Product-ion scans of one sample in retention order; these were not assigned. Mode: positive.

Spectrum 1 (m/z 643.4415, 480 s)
(153.0911;0.05); (286.2491;0.05); (304.1589;0.06); (323.0913;0.05); (328.2310;0.05); (429.7074;0.05); (514.5927;0.05); (597.7690;0.06); (640.4028;0.06); (643.4400;1.00)

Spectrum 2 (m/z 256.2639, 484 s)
(123.1165;0.03); (125.1355;0.04); (135.0540;0.05); (165.1858;0.05); (186.0175;0.03); (199.1151;0.03); (207.1748;0.06); (237.1790;0.04); (240.2664;0.03); (256.2637;1.00)

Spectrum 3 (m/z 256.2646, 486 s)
(123.1164;0.02); (142.8136;0.02); (160.1421;0.02); (176.1066;0.02); (189.1613;0.03); (190.1663;0.02); (215.9155;0.02); (233.0590;0.02); (237.1115;0.02); (256.2637;1.00)

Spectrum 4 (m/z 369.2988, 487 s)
(128.9398;0.04); (137.0410;0.04); (144.1056;0.05); (149.0572;0.03); (182.9760;0.04); (281.2603;0.03); (287.1117;0.04); (360.2301;0.05); (367.3525;0.03); (369.2966;1.00)

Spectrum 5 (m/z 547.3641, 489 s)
(115.9612;0.07); (123.0446;0.09); (135.1209;0.07); (183.1214;0.07); (277.2061;0.07); (397.2756;0.08); (467.8517;0.07); (508.5063;0.07); (545.4005;0.73); (547.3608;1.00)

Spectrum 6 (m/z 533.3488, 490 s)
(105.0687;0.03); (271.2375;0.03); (279.2012;0.03); (300.1973;0.03); (353.3815;0.04); (368.4241;0.03); (421.2175;0.03); (530.3333;0.04); (531.3846;0.08); (533.3477;1.00)

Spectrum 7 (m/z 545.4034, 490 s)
(109.1024;0.04); (224.9154;0.05); (255.1276;0.05); (311.2774;0.06); (361.3414;0.04); (393.2751;0.05); (425.4763;0.06); (448.2290;0.04); (453.0243;0.05); (545.4004;1.00)

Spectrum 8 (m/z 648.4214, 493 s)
(363.9297;0.09); (388.2568;0.13); (399.1936;0.09); (400.3039;0.09); (488.4731;0.09); (545.7695;0.10); (635.4593;0.10); (646.3714;0.13); (646.4753;0.09); (648.4196;1.00)

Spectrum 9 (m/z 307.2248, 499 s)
(170.0271;0.07); (215.0507;0.08); (305.1327;0.06); (305.1758;0.12); (305.3123;0.08); (307.2228;1.00)

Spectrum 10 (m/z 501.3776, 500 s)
(167.1740;0.09); (185.1984;0.09); (196.2077;0.10); (218.0733;0.10); (279.3021;0.15); (297.3135;0.40); (298.3250;0.24); (339.3283;0.12); (498.7295;0.10); (501.3758;1.00)

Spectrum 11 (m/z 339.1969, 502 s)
(115.1034;0.04); (131.0889;0.03); (152.9901;0.03); (250.1074;0.03); (279.1938;0.15); (280.1934;0.05); (297.2184;0.03); (309.7212;0.06); (316.1915;0.03); (339.1970;1.00)

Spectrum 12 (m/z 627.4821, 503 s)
(164.1027;0.30); (237.9364;0.32); (257.2108;0.27); (317.1184;0.47); (429.3729;0.30); (449.0467;0.31); (481.7943;0.32); (613.4667;0.46); (625.3242;0.38); (627.4789;1.00)

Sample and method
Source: Cyanobacteria
Instrument: maXis
Preparation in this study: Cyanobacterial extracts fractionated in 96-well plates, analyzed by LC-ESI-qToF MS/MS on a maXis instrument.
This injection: method: LC-ESI-qToF MS/MS, maXis
Project: Cyanobacteria
Repository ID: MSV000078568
